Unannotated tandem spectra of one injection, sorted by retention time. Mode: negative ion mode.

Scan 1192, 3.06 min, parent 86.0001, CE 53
mz,intensity
86.0002,100
56.3223,21
54.4588,21

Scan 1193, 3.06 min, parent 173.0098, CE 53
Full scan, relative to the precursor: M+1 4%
mz,intensity
111.0100,100
91.9750,45
93.0354,32
72.3598,16
53.3729,15

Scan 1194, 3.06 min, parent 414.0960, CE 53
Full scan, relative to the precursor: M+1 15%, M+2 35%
mz,intensity
414.0966,100
71.0138,36
72.9933,33
299.8968,23
69.9299,18
72.0314,18

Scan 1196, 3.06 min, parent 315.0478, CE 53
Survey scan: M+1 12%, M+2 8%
mz,intensity
162.0775,100
79.9578,85
161.0734,61
147.0532,25
170.1796,23
313.2419,23
203.2595,21
63.9681,17

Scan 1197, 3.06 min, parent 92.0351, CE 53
mz,intensity
92.0352,100
63.7890,28
89.6904,27
59.4036,25
50.5357,20

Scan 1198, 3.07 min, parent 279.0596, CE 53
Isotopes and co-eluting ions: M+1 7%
mz,intensity
128.0365,100
56.1751,22
71.8055,21
279.0584,21
201.3228,21
105.0801,20
86.3650,19
82.5736,18
73.2422,15

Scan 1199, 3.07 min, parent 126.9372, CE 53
mz,intensity
82.9467,100
78.8968,85
113.8934,81

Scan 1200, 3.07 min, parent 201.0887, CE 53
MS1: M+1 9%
mz,intensity
58.0296,100
141.0680,79
121.0669,49
121.8682,30
77.8988,27

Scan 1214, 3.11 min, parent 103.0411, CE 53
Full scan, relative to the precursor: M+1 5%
mz,intensity
59.0138,100
103.0411,37
57.0344,36
66.9654,17
61.9818,16

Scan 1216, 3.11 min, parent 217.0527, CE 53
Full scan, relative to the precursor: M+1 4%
mz,intensity
115.0222,100
217.0531,28
74.0099,8
52.0651,7

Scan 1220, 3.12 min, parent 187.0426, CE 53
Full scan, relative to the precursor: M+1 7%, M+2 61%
mz,intensity
115.0219,100
187.0424,98
125.0258,19
116.8891,19

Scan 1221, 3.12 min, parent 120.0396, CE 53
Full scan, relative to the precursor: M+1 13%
mz,intensity
120.0397,100
91.9742,57
63.0244,41
64.6849,34
60.1032,34

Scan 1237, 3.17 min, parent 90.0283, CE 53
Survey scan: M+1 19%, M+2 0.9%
mz,intensity
90.0284,100
67.1680,4
50.4962,3
53.8702,3

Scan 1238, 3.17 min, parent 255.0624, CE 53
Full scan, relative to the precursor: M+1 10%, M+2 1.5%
mz,intensity
125.0369,100
255.0614,29
115.4387,6
140.3274,6
147.7823,5
124.8786,5
178.6725,5
70.3023,5
63.5195,5

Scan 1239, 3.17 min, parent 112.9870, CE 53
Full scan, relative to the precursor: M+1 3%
mz,intensity
68.9958,100
69.5702,11

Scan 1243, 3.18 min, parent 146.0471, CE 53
mz,intensity
88.7317,100
135.0113,97
91.9721,90
91.3133,84
105.5771,84
91.9658,81
91.7455,75
50.5183,72

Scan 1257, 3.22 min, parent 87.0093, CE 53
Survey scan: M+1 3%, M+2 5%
mz,intensity
87.0095,100
63.5339,21
53.4181,20
51.4243,18

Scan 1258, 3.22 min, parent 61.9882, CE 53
mz,intensity
61.9882,100

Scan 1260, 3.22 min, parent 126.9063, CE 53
mz,intensity
126.9063,100
82.9466,1
91.9771,1
61.9140,1

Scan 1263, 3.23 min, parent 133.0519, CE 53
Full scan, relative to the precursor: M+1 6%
mz,intensity
133.0522,100
71.0138,29
54.6834,27

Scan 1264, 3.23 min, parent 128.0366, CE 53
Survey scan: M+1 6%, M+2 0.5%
mz,intensity
62.3243,100
60.9111,96
58.6089,95
66.7767,92
53.7593,90
51.7018,89

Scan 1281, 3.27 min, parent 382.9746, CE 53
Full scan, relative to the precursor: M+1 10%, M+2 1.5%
mz,intensity
126.9062,100
91.9742,5
360.9934,4
289.1626,3

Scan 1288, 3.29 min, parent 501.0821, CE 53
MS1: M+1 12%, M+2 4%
mz,intensity
91.9722,100
91.9772,81
490.7854,58
183.1470,54
126.9058,50
155.0932,47
148.1928,47
158.0159,47
161.8310,46
63.0113,38

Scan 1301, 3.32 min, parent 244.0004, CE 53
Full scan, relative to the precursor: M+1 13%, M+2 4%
mz,intensity
120.0549,100
164.0448,80
243.9997,25
119.0517,21
91.9758,8
66.0432,7
189.1834,7
92.0596,7

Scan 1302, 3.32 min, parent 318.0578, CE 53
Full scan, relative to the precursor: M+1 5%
mz,intensity
91.9732,100
88.5357,76
60.8800,73
109.5766,64
90.0968,64

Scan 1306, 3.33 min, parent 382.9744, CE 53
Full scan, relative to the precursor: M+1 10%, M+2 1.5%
mz,intensity
126.9064,100
246.3900,37
180.5786,37
182.6214,35
83.8508,34
165.5167,33
66.2437,33
91.9750,32
117.4047,31
52.6571,29
64.5558,26
54.2919,26
50.6057,26

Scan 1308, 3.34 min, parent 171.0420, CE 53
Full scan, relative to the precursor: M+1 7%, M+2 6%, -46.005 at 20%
mz,intensity
100.0414,100
91.9769,40
91.9717,36
68.9932,27

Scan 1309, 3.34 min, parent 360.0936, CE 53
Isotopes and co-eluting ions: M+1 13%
mz,intensity
61.9882,100
91.9721,49
68.3760,45
112.5551,45
123.5143,43
292.1881,43
98.7625,37
79.5842,36
51.2092,33

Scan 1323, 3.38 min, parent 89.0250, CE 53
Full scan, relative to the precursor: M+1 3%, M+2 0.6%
mz,intensity
89.0250,100
71.0140,3
87.0094,2

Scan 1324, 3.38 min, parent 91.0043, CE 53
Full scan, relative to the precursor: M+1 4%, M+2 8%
mz,intensity
77.8111,100
58.2906,95
75.1974,95
73.9402,91
78.8300,87
51.1036,86
56.7684,84
85.2492,84

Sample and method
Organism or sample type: Rattus norvegicus
Mass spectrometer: Thermo Q Exactive Orbitrap
Material: serum
Treatment: vehicle (saline)
Health: control (group housed)
Time: 3 weeks treatment
Run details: chromatography: HILIC; SeQuant ZIC-HILIC (150 x 2.1mm,5um); group: Control
Title: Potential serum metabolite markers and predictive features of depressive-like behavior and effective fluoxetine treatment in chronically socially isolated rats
